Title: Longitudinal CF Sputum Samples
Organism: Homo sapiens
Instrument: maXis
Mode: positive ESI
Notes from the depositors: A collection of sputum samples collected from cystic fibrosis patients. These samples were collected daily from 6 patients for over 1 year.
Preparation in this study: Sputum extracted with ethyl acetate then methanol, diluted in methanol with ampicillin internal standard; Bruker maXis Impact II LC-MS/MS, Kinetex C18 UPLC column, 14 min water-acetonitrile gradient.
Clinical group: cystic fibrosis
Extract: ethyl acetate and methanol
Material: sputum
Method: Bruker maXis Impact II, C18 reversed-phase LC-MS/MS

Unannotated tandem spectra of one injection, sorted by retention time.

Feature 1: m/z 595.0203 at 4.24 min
86.0996/0.77 129.1059/1.00 186.1247/0.45 219.1286/0.20 228.1362/0.41 229.1550/0.21 242.1835/0.24 285.1914/0.17 341.2127/0.16 404.2500/0.55 405.2482/0.18 449.2611/0.27 517.3316/0.32 595.0229/0.22

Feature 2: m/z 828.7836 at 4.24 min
215.1389/1.00 486.2617/0.29 584.8126/0.71 585.3184/0.80 607.8326/0.58 608.3376/0.26 614.3438/0.50 635.3417/0.46 635.8430/0.42 658.3630/0.53 658.8544/0.60 659.3597/0.33 800.4236/0.23 822.7704/0.23

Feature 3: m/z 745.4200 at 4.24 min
159.0933/0.26 201.1233/0.26 269.1601/0.18 272.1753/1.00 287.1688/0.21 297.1546/0.30 300.1726/0.27 315.1733/0.17 369.1997/0.17 446.2581/0.28 456.2273/0.20 501.2474/0.20 614.3262/0.17 745.4179/0.52

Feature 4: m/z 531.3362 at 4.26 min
129.1033/0.23 157.0969/0.20 171.1164/0.16 173.1303/0.12 181.0949/0.13 187.1451/1.00 188.1500/0.12 199.1796/0.15 226.1570/0.13 268.1317/0.14 270.1463/0.18 283.1749/0.13 357.1768/0.15 456.2444/0.14

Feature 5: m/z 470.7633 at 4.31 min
110.0726/0.48 116.0722/0.44 185.1025/0.62 225.1250/0.74 227.1773/0.44 245.1857/0.49 255.1736/0.49 294.1460/0.62 333.1685/0.44 373.2267/1.00 379.2320/0.69 384.1971/0.73 396.1054/0.44 460.7471/0.46

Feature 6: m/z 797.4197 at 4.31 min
169.1319/0.17 312.1884/0.87 313.1888/0.11 458.2354/0.14 486.2311/0.76 583.3012/0.11 610.6647/0.12 654.3741/0.19 682.3530/1.00 682.4581/0.11 683.3534/0.56 715.3599/0.11 795.4188/0.12 797.4188/0.11

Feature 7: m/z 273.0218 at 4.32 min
96.0957/0.10 152.0652/0.07 182.0920/0.10 200.0669/0.09 202.0775/0.60 202.1060/0.08 202.8625/0.06 203.0846/0.48 203.1241/0.07 212.0406/0.07 216.0494/0.08 238.0543/1.00 239.0588/0.23 240.0514/0.15

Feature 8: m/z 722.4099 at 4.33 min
129.1030/0.13 186.1264/0.13 219.1344/0.16 273.1136/0.14 360.1491/0.13 399.1588/0.15 404.2568/0.11 517.3293/0.19 613.3484/0.15 662.8734/0.21 663.3896/0.15 700.3646/0.14 713.3961/0.20 722.4111/1.00

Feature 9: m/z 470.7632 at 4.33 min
86.0995/1.00 130.0701/0.44 173.1278/0.76 195.1146/0.50 197.1297/0.76 225.1249/0.48 229.2013/0.43 237.1350/0.96 245.1937/0.46 254.1628/0.95 294.1443/0.60 373.2306/0.49 402.2024/0.49 419.2393/0.54

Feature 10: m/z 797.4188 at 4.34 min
169.1337/0.87 197.1314/0.67 312.1873/0.61 313.1966/0.27 316.1322/0.27 345.1554/0.20 373.1502/0.90 458.2354/0.70 459.2372/0.34 486.2314/1.00 487.2420/0.49 545.7938/0.24 583.2819/0.25 682.3433/0.33

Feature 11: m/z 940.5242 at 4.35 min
212.1023/0.04 229.1540/0.02 235.0934/0.02 258.1140/0.02 314.6672/0.03 317.1955/0.03 403.2079/0.03 474.2434/0.02 485.2602/0.02 565.4014/0.02 641.3586/0.02 673.8817/0.03 720.3947/0.02 940.5258/1.00

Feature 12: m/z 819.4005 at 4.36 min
101.0860/0.05 169.1343/0.05 216.1409/0.06 229.1486/0.05 231.0999/0.05 487.2424/0.05 600.3389/0.04 615.7462/0.05 656.2699/0.05 672.9816/0.04 722.3447/0.07 793.9991/0.04 815.4305/0.05 819.3984/1.00

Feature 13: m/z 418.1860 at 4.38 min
143.1226/0.08 183.1497/0.08 258.1068/0.09 284.1366/0.08 291.1478/0.10 312.1354/0.09 324.1650/0.11 346.6592/1.00 347.1575/0.37 347.6538/0.18 369.6642/0.10 370.1578/0.09 389.6648/0.08 418.1884/0.23

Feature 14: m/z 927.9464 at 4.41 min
373.1882/0.40 486.2613/0.49 559.3339/0.28 600.3046/0.58 669.3328/0.42 682.3481/0.33 687.3441/0.47 745.4192/0.33 782.4193/1.00 783.4354/0.53 800.4311/0.73 871.4499/0.31 924.0090/0.56 927.9455/0.83

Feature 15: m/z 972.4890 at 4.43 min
86.0988/0.09 279.1445/0.20 284.1996/0.10 388.1006/0.12 501.1820/0.22 502.1824/0.16 572.2156/0.77 574.2379/0.10 643.2512/0.80 644.2585/0.21 756.3420/0.56 757.3441/0.41 855.4118/1.00 856.4111/0.09

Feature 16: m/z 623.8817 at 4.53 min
86.0984/0.05 187.1436/0.15 201.1249/0.04 212.1000/0.06 215.0984/0.05 215.1397/0.06 215.1570/0.05 230.1527/0.06 272.1683/0.04 302.1639/0.08 369.2171/0.05 435.7266/0.04 509.2895/0.05 622.0274/1.00

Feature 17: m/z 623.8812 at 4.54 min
187.1445/0.33 188.1434/0.08 215.1386/0.14 229.1636/0.07 243.1321/0.08 268.1265/0.05 302.1724/0.06 339.1672/0.05 432.3764/0.05 470.3436/0.05 540.0139/0.05 608.3778/0.06 619.1324/0.05 622.0267/1.00

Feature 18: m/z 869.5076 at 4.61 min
324.1723/0.11 342.1971/0.13 375.2176/0.10 455.2726/0.18 472.2939/0.11 583.3805/0.14 642.4026/0.10 683.3541/0.13 726.0717/0.13 776.9165/0.11 807.7859/0.10 866.4076/0.10 867.2122/0.12 869.5049/1.00

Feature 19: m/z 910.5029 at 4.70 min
169.1347/0.76 197.1297/0.14 229.1535/0.70 230.1595/0.14 373.1513/0.34 425.2746/0.41 426.2758/0.17 458.2398/0.26 486.2331/1.00 487.2359/0.31 583.2827/0.20 654.3574/0.29 682.3535/0.68 683.3599/0.24

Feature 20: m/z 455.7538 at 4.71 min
120.0806/0.13 169.1354/0.20 184.1563/0.08 229.1552/1.00 230.1623/0.20 231.1124/0.19 259.1159/0.12 260.1125/0.08 316.1273/0.28 325.1845/0.10 345.1560/0.10 373.1491/0.19 374.1530/0.11 397.1709/0.08

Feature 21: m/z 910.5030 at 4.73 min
169.1343/0.62 229.1555/0.84 373.1477/0.28 425.2739/0.37 426.2775/0.12 458.2398/0.35 459.2424/0.13 486.2343/1.00 487.2366/0.23 583.2840/0.16 654.3564/0.23 655.3572/0.10 682.3547/0.74 683.3569/0.27

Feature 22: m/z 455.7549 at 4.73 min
120.0850/0.05 169.1338/0.11 170.1366/0.05 229.1535/1.00 230.1574/0.15 231.1129/0.32 259.1061/0.11 316.1302/0.16 326.1979/0.05 345.1567/0.04 373.1532/0.25 374.1560/0.07 424.2574/0.09 425.2755/0.05

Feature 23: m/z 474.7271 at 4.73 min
229.1555/0.09 289.1319/0.10 297.1247/0.12 346.6575/0.61 347.1533/0.26 347.6618/0.14 369.6601/0.09 370.6597/0.07 409.1808/0.10 409.6783/0.09 418.1863/0.85 418.6838/0.30 451.7165/0.09 474.7262/1.00

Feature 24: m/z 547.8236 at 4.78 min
129.1074/0.07 131.0861/0.10 133.0855/0.08 173.1282/0.15 184.1166/0.08 190.0962/0.07 229.1534/1.00 241.1976/0.11 401.0283/0.09 442.2282/0.09 508.3294/0.10 509.9803/0.07 523.0647/0.09 526.5775/0.09

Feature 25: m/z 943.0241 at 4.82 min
302.2071/0.61 499.2808/0.79 616.3753/0.60 673.0654/0.49 728.8265/0.44 792.4125/0.56 794.9565/0.43 817.3552/0.42 845.4255/0.43 848.9588/0.76 855.6861/0.49 895.3821/0.52 938.1389/0.45 943.0122/1.00

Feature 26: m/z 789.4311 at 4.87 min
184.0725/0.08 229.1549/1.00 230.1587/0.08 373.1438/0.22 454.2258/0.07 458.2355/0.25 486.2330/0.17 487.2379/0.09 537.2676/0.08 605.5495/0.35 606.5419/0.16 668.3624/0.17 682.3524/0.21 758.6371/0.07

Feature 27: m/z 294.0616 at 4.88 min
123.0024/0.04 125.0026/0.06 128.0623/0.11 129.0714/0.16 158.9780/1.00 159.9808/0.11 160.9747/0.70 161.9798/0.07 162.9704/0.09 205.1025/0.05

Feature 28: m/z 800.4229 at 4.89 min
169.1328/0.07 229.1548/1.00 230.1558/0.24 373.1465/0.09 458.2371/0.16 486.2314/0.11 487.2335/0.08 583.2961/0.05 650.3463/0.08 669.3536/0.05 677.3452/0.05 677.8396/0.06 682.3514/0.10 704.3489/0.05

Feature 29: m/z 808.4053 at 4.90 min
229.1258/0.04 229.1547/0.40 230.1586/0.04 408.2678/0.04 562.1372/0.03 567.2969/0.04 680.3320/0.03 682.3809/0.07 683.3549/0.05 685.3237/0.04 686.3339/0.04 694.3413/0.06 751.7634/0.03 808.4057/1.00

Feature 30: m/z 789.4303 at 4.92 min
169.1365/0.06 229.1546/1.00 230.1587/0.10 373.1502/0.17 454.2306/0.05 458.2389/0.18 486.2320/0.24 487.2346/0.08 537.2639/0.05 650.3514/0.13 668.3604/0.10 669.3596/0.06 682.3542/0.17 683.3610/0.05
